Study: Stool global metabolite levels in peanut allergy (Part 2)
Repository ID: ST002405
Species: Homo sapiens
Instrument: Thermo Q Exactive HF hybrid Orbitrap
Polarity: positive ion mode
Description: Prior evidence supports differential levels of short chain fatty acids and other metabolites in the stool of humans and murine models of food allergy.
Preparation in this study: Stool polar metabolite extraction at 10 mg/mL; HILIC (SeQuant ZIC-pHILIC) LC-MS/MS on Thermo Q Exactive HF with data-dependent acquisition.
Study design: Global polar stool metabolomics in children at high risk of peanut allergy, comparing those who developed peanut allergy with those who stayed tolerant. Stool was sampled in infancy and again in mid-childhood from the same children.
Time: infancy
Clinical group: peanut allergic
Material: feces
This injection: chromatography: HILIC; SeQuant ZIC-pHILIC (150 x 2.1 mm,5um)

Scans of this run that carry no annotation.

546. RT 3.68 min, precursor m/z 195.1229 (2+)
Large:
89.060 133.086 148.137
Small:
60.066 70.066 74.087 75.058 75.076 77.738 77.765 77.817 77.832 81.309 81.315 85.027 85.047 85.070 86.354 88.061 89.092 96.218 98.061 103.080 107.071 138.066 151.097 177.111 195.122

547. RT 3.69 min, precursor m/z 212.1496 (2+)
Large:
58.066 72.082 89.060 123.011 133.086 165.090 195.123
Small:
59.050 63.018 88.077 90.092 107.071 116.083 130.838 138.049 151.097 168.070 177.113

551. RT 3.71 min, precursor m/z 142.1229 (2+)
Large:
69.071 74.061 86.061 100.076 142.123
Small:
56.050 57.034 58.066 68.050 70.066 72.045 72.081 78.494 81.973 82.043 82.048 82.066 84.082 85.817 94.135 94.175 94.184 94.190 96.081 112.076 120.075 124.076 124.112

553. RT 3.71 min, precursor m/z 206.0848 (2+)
Large:
61.012 112.076 133.032 160.079 206.085
Small:
56.051 68.050 70.693 77.742 77.772 77.908 77.935 81.262 81.408 81.413 84.045 84.082 85.100 85.107 85.154 87.027 88.992 93.274 103.202 121.778 142.123 158.082 170.028

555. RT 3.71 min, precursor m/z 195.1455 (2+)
Large:
89.060 133.086 148.137
Small:
70.066 70.693 74.088 75.058 75.076 77.939 85.069 88.061 98.061 103.080 107.071 130.087 138.067 151.097 152.634 177.113 195.146

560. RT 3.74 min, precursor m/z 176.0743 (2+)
Large:
56.050 58.066 73.011 89.043 90.038 91.055 118.065 119.073 130.069 130.086 158.097 176.074
Small:
61.012 84.081 86.364 87.027 100.076 102.056 103.055 105.070 115.054 116.071 117.057 117.070 129.070 143.073 158.063 159.048

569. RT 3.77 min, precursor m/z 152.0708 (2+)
Large:
110.061 152.071
Small:
59.050 65.039 73.066 75.289 79.055 82.066 89.060 92.050 93.034 106.066 107.883 111.044 117.092 134.060 135.102

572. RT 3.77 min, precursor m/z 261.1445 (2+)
Large:
128.107 261.146
Small:
55.055 56.050 70.066 71.074 72.081 77.810 82.066 93.070 95.073 108.081 110.097

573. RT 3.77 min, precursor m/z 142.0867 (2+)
Large:
68.050 69.071 70.066 74.061 82.066 86.061 100.076 112.076 124.076 124.112 142.086
Small:
56.050 58.066 70.700 71.050 72.045 72.082 75.255 78.607 84.081 85.089 85.868 85.964 94.065 96.081 98.061 114.092 152.669

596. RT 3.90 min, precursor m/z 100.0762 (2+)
Large:
100.076
Small:
55.055 56.050 70.066 72.082 78.407 81.928 82.066 83.050 83.086 85.697 107.878

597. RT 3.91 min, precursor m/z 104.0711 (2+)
Large:
58.066 69.224 69.228 69.288 70.698 72.091 75.174 75.263 75.391 78.542 78.681 78.691 78.696 82.073 82.152 82.202 82.233 85.836 85.872 86.013 86.060 94.407 96.227 98.814 98.821 104.071 121.666 123.990

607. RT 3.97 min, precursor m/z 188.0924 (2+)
Large:
142.123
Small:
56.050 58.066 68.050 69.071 70.066 72.081 74.061 82.066 86.061 100.076 124.112 146.081

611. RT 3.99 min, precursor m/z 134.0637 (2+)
Large:
56.050 61.012 74.061 88.022 116.053 134.062
Small:
75.150 75.159 77.940 78.423 78.455 78.459 78.504 78.560 81.905 81.943 81.948 85.730 85.740 85.753 85.758 86.359 89.801 89.906 94.052 94.119 98.711 109.150

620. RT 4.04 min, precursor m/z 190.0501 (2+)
Large:
98.061 116.050 144.066 162.055 190.050
Small:
56.051 58.066 68.050 72.082 75.139 76.022 78.350 78.427 78.465 81.967 85.734 89.040 89.750 100.076 102.056 116.071 142.087 142.123 144.102 144.129 148.097 153.335 154.086

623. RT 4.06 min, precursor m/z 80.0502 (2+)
Large:
80.050
Small:
53.040

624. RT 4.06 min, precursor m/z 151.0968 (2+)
Large:
89.060
Small:
54.121 74.588 74.683 74.716 74.728 77.834 77.903 77.927 77.992 78.000 81.457 81.497 81.528 85.200 85.267 85.306 86.356 89.255 93.415 96.217 98.045 107.071 107.867 121.772 123.081 151.098 153.847

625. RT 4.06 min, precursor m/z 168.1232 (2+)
Large:
89.060 151.097
Small:
58.927 77.781 77.786 77.795 77.800 77.806 77.859 77.941 81.280 81.290 81.295 85.010 85.016 85.031 86.360 89.008 89.031 96.222 107.071 107.873 126.057 133.086 138.563 150.056 150.092 184.474

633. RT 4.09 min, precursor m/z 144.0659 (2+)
Large:
68.050 98.061 144.066
Small:
54.126 56.050 58.933 72.289 72.310 74.024 75.297 78.603 78.608 78.683 82.138 82.227 82.277 82.293 82.339 84.081 85.857 85.910 89.981 96.219 98.937 102.055 121.781 126.090 153.528

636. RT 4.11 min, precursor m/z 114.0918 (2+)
Large:
114.092
Small:
54.124 55.055 58.932 67.055 68.050 69.071 70.692 72.081 75.388 77.942 78.789 78.797 78.826 78.899 78.924 79.055 82.278 82.339 86.136 90.128 96.081 96.219 97.065 107.872 109.686 119.335 121.776

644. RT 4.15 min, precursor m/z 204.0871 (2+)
Large:
98.061 100.076 112.076 114.092 144.066 158.118
Small:
56.050 57.034 59.050 68.050 70.066 72.045 74.061 80.050 82.066 84.045 84.081 86.061 86.097 116.071 130.050 130.087 132.066 138.055 140.107 158.082 162.076 186.113

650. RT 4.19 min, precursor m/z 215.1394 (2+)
Large:
70.066 72.082 116.071 215.140
Small:
54.123 55.055 64.098 64.698 75.486 78.774 78.783 78.818 82.273 82.314 85.077 86.055 86.356 94.525 107.872 121.810 128.107 133.398 137.024 153.951 169.105 185.436 197.129 221.492

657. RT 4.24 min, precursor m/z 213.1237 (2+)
Large:
125.071 170.080 185.104 213.124
Small:
53.040 57.046 64.411 70.066 74.975 80.050 81.058 81.983 82.066 83.061 84.056 85.064 85.590 88.076 89.783 108.045 109.052 136.076 168.078 169.072 195.113 196.096

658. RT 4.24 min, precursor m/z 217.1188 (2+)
Large:
72.082 100.076
Small:
55.055 57.058 82.066 118.087 171.149 217.118

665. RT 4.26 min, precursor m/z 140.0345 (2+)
Large:
140.034
Small:
53.031 54.127 58.936 64.416 66.035 68.799 77.835 77.943 78.000 78.035 78.091 81.554 81.596 81.672 85.324 85.355 85.430 86.364 94.029 96.226 98.177 103.250 107.880 122.024 122.036 131.835 158.635

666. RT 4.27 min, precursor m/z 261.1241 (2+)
Large:
118.066 128.107 132.081 146.060 188.071
Small:
55.055 56.050 70.066 71.074 72.082 84.045 91.055 108.081 110.097 114.091 115.054 117.058 118.087 130.050 130.065 142.065 143.073 144.081 158.084 170.060 215.117 243.111 261.121

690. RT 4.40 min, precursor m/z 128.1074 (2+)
Large:
55.055 71.074 82.066 108.081 110.097 128.107
Small:
56.050 68.050 69.071 70.066 72.003 72.045 75.204 77.939 78.402 78.407 78.507 81.926 81.932 85.694 85.782 85.846 86.097 89.721 93.071 95.074 100.112 107.877

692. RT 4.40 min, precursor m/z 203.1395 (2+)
Large:
86.097
Small:
58.937 69.071 75.056 75.081 75.165 78.328 78.349 78.380 82.022 85.631 85.724 85.762 89.799 96.225 99.518 103.781 121.788 130.087 131.190 138.570 153.017 166.034 180.792 184.474 184.492 185.130 203.139

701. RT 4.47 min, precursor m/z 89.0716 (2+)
Large:
72.045
Small:
72.082 89.072

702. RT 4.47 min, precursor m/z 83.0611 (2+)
Large:
55.055 83.061 96.229
Small:
58.937 61.453 66.145 66.401 69.124 72.100 72.104 75.203 77.767 77.945 78.372 78.478 78.506 78.511 85.811 89.685

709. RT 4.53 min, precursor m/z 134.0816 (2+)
Large:
56.050 74.061 134.082
Small:
54.124 64.412 72.325 75.377 77.939 78.458 78.608 78.781 78.847 78.920 82.225 82.329 82.539 86.005 88.040 93.293 98.678 116.071 117.382 127.279 131.988 153.944 153.971 153.988

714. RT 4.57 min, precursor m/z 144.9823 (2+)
Large:
62.930 121.966
Small:
58.935 64.417 66.897 72.625 75.676 78.958 79.055 79.076 79.154 82.547 82.552 86.324 86.345 86.351 86.416 90.481 96.228 99.631 103.956 104.555 107.879 120.916 132.217 144.982 153.526 154.219

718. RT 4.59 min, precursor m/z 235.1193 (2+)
Large:
86.097 110.072 235.119
Small:
58.066 70.066 81.046 82.053 83.061 93.045 162.103 207.124

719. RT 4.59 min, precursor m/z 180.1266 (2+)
Large:
133.118
Small:
58.936 59.069 60.058 71.537 74.073 76.084 77.890 77.905 77.942 81.386 85.029 85.128 85.163 85.183 86.364 89.060 96.229 98.098 103.040 106.066 107.878 113.092 115.107 121.788 134.061 180.126 183.237

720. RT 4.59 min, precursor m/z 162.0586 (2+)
Large:
56.050 73.011 75.027 90.038 116.053 162.057
Small:
64.413 70.066 74.061 75.219 77.939 78.178 78.375 78.402 78.406 78.488 82.000 94.141 98.608 100.040 102.056 131.288 134.062 138.556 144.048 153.133 153.146 159.061

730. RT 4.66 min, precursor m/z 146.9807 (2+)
Large:
64.928 123.965
Small:
77.759 78.281 78.315 78.326 78.414 81.818 81.877 81.905 89.706 93.972 105.954 107.869 120.774 132.461 146.980

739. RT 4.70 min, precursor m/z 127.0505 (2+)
Large:
109.076 110.024 127.050
Small:
54.035 56.050 63.790 77.752 78.410 78.489 81.884 81.912 81.933 81.959 81.999 82.029 84.045 85.646 85.676 85.769 89.705 89.788 94.026 94.068 96.233 107.886 109.029 109.041 135.353

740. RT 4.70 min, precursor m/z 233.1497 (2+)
Large:
86.097
Small:
54.126 56.051 58.935 69.071 72.165 72.191 74.061 77.940 78.575 78.580 78.586 78.606 78.778 82.106 82.196 85.879 85.915 86.359 107.879 120.066 128.325 132.102 153.074 153.541 179.348 215.139 233.149

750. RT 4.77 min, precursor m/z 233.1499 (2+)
Large:
86.097
Small:
56.051 69.071 72.347 74.061 78.670 78.703 78.757 82.242 82.295 85.983 86.355 120.066 132.103 153.075 187.145 215.139 233.150

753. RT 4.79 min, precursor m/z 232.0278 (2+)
Large:
110.061 152.071 232.028
Small:
65.039 82.066 92.050 93.034 108.045 111.045

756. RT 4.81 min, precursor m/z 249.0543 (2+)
Large:
110.060 152.071 232.028
Small:
65.039 92.050 93.034 108.045 111.044 114.038 231.080

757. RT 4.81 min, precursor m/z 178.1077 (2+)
Large:
82.066 83.050 88.040 100.076 101.060 118.087 142.086 160.097 178.108
Small:
55.055 57.034 58.935 72.159 74.061 75.214 78.495 78.515 78.567 78.666 82.127 85.814 86.019 89.942 90.009 121.786 136.062 146.082 153.575

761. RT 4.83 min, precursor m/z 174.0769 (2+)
Large:
128.107
Small:
55.055 56.050 70.066 71.074 72.045 82.066 86.061 87.068 88.076 93.071 95.074 108.081 110.060 110.097 156.065 174.077

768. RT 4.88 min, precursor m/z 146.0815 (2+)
Large:
74.025 82.066 83.050 100.076 101.060 118.087 128.071 146.081
Small:
54.109 55.055 58.936 64.414 70.696 77.754 77.940 77.945 77.963 78.168 79.019 93.574 93.618 93.688 107.878 135.870 138.564 154.323 159.059 159.072

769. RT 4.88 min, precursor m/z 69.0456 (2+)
Large:
69.046

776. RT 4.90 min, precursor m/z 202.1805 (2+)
Large:
102.092 202.180
Small:
57.071 58.066 62.061 77.938 81.071 81.516 84.082 85.065 85.259 85.288 86.097 107.873 131.925

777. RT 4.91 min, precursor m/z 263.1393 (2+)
Large:
70.066 103.055 116.071 120.081 263.139
Small:
74.654 77.809 77.848 81.303 81.323 81.330 81.415 81.498 85.054 85.060 85.067 89.084 93.071 93.375 93.491 95.050 101.802 107.877 130.065 157.076 183.086 203.082 245.093

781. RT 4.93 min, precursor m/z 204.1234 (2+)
Large:
74.061 84.045 86.097 87.100 100.076 130.050 138.055 140.107 144.066 158.118 186.113 204.123
Small:
56.050 57.035 67.055 75.769 79.097 79.102 82.066 82.656 83.074 96.045 98.061 114.092 116.071 126.055 168.066 186.077

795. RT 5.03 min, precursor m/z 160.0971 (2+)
Large:
72.082 114.092 118.087 130.086 142.086 160.097
Small:
55.055 56.050 58.066 70.066 72.045 73.053 74.061 75.485 78.804 82.066 84.082 86.061 86.103 90.105 96.081 98.060 100.077 112.076 114.038 124.077 142.123 178.061

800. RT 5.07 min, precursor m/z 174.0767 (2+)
Large:
128.107
Small:
55.055 56.050 58.066 70.066 71.074 82.066 84.082 86.061 93.071 95.074 108.081 110.061 110.097 111.045 128.073 138.055 156.066 174.076

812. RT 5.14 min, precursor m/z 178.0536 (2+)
Large:
58.996 74.061 88.022 114.038 132.048 160.043 178.053
Small:
54.125 56.050 64.412 69.077 78.376 78.400 78.526 81.058 81.924 82.066 82.075 85.684 86.358 86.991 88.040 94.040 105.001 115.022 119.017 136.043 136.062

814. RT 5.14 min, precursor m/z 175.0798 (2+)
Large:
128.107 129.111 157.069 175.080
Small:
55.055 56.051 56.059 57.054 58.066 71.074 77.800 82.066 83.069 84.053 84.081 84.899 85.085 86.061 87.064 109.085 110.098 111.064 111.100 112.048 129.075 131.524 139.059 181.253
